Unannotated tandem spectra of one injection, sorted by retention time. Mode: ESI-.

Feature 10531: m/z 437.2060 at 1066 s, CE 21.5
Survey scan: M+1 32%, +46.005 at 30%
strong (>30%): 112.984
medium (5-30%): 68.994 71.202 71.205
weak (<5%): 56.775 57.216 71.197 71.766 92.538 176.700 203.685

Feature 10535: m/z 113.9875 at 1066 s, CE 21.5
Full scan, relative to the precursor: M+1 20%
strong (>30%): 68.994 69.998
medium (5-30%): 97.930 113.987
weak (<5%): 59.049 70.028

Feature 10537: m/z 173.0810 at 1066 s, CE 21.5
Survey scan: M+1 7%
strong (>30%): 111.080 173.081
medium (5-30%): 99.924 115.919 116.927 129.878
weak (<5%): 59.012 65.944 100.082 100.932 112.083 119.159 127.112 129.054 129.092 129.935 166.013

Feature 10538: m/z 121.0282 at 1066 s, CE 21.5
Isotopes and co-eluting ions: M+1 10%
strong (>30%): 121.028
medium (5-30%): 94.028
weak (<5%): 53.892 66.885 96.034 109.857 111.886

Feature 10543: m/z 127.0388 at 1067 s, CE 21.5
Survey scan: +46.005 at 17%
strong (>30%): 83.013 83.049 127.039

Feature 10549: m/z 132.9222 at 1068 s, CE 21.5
strong (>30%): 115.919
medium (5-30%): 100.932 132.922
weak (<5%): 70.916 116.919

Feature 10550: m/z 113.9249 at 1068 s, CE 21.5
strong (>30%): 68.994 69.998 113.925
medium (5-30%): 97.930
weak (<5%): 57.033 59.049

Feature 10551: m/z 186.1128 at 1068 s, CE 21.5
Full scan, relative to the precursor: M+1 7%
strong (>30%): 125.096 186.113
medium (5-30%): 142.897 158.892
weak (<5%): 68.962 92.095 127.887 139.888 141.903 142.095

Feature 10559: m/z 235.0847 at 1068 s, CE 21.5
strong (>30%): 90.932 103.918 145.016 146.958 160.892 202.939
medium (5-30%): 57.934 70.095 102.932 106.927 128.984 178.041 203.941

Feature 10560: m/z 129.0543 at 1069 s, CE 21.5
strong (>30%): 85.028 99.924 101.023 129.055

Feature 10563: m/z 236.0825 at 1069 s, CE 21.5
strong (>30%): 103.919 174.009 176.024 178.040
medium (5-30%): 90.948 91.930 107.925 109.124 117.982 119.836 145.930 190.928 203.941 204.940 236.083

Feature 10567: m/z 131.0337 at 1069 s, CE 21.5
strong (>30%): 87.044 99.924 113.925
medium (5-30%): 73.105 85.064 131.033

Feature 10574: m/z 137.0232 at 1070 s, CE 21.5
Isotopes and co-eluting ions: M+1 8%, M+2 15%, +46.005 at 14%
strong (>30%): 93.033 137.023
medium (5-30%): 93.045 108.020

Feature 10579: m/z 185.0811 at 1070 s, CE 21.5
strong (>30%): 140.899 141.091 156.894 185.081
medium (5-30%): 123.080 125.096 127.887 139.888 141.055
weak (<5%): 110.042

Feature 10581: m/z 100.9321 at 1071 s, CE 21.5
strong (>30%): 100.932
weak (<5%): 76.100

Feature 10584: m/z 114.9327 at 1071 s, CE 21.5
strong (>30%): 68.994 99.924 114.933
medium (5-30%): 70.011 70.015 97.930
weak (<5%): 59.012 71.013 71.049

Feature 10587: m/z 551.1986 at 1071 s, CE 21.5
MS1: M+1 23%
strong (>30%): 112.984
medium (5-30%): 68.994

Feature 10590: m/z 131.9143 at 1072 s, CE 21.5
strong (>30%): 115.919
medium (5-30%): 99.924 100.932

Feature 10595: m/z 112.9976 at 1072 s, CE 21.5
strong (>30%): 68.994

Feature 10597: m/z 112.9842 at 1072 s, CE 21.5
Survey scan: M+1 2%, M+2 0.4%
strong (>30%): 68.994
medium (5-30%): 112.984

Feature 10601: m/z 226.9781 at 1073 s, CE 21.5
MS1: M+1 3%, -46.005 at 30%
strong (>30%): 112.984
medium (5-30%): 68.994
weak (<5%): 209.117

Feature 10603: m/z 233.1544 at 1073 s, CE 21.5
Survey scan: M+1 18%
strong (>30%): 233.154
weak (<5%): 83.049 116.938 159.065 165.054 188.942 200.940 201.940

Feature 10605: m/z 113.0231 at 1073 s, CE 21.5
strong (>30%): 68.994

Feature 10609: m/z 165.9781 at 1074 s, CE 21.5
strong (>30%): 165.978
weak (<5%): 102.940 122.059 123.081

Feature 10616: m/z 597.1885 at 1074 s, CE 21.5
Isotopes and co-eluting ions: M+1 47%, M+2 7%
strong (>30%): 115.919 158.974
medium (5-30%): 70.890 70.895 100.932 112.984

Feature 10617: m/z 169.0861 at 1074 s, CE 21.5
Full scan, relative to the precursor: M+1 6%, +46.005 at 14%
strong (>30%): 125.096 169.086
medium (5-30%): 71.049 97.065 125.059
weak (<5%): 132.022

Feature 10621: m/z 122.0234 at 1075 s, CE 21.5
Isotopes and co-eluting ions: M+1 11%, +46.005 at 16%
strong (>30%): 70.438 94.028 122.024
medium (5-30%): 70.442
weak (<5%): 54.279 54.603

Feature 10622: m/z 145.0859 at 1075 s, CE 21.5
strong (>30%): 100.932 115.919
medium (5-30%): 69.996 83.049 99.924 101.059 101.932 116.919
weak (<5%): 99.080 116.927 145.086

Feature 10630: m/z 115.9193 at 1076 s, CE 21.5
strong (>30%): 115.919
medium (5-30%): 99.924

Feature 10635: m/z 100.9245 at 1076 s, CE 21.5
strong (>30%): 100.925
weak (<5%): 57.033 68.912

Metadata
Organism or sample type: Solanum lycopersicum
Acquired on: Thermo Q Exactive Plus Orbitrap
Material: roots
Treatment: hypoxia (48 h waterlogging)
Extract: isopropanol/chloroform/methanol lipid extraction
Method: C30 reversed phase, negative mode
Strain: Moneymaker
This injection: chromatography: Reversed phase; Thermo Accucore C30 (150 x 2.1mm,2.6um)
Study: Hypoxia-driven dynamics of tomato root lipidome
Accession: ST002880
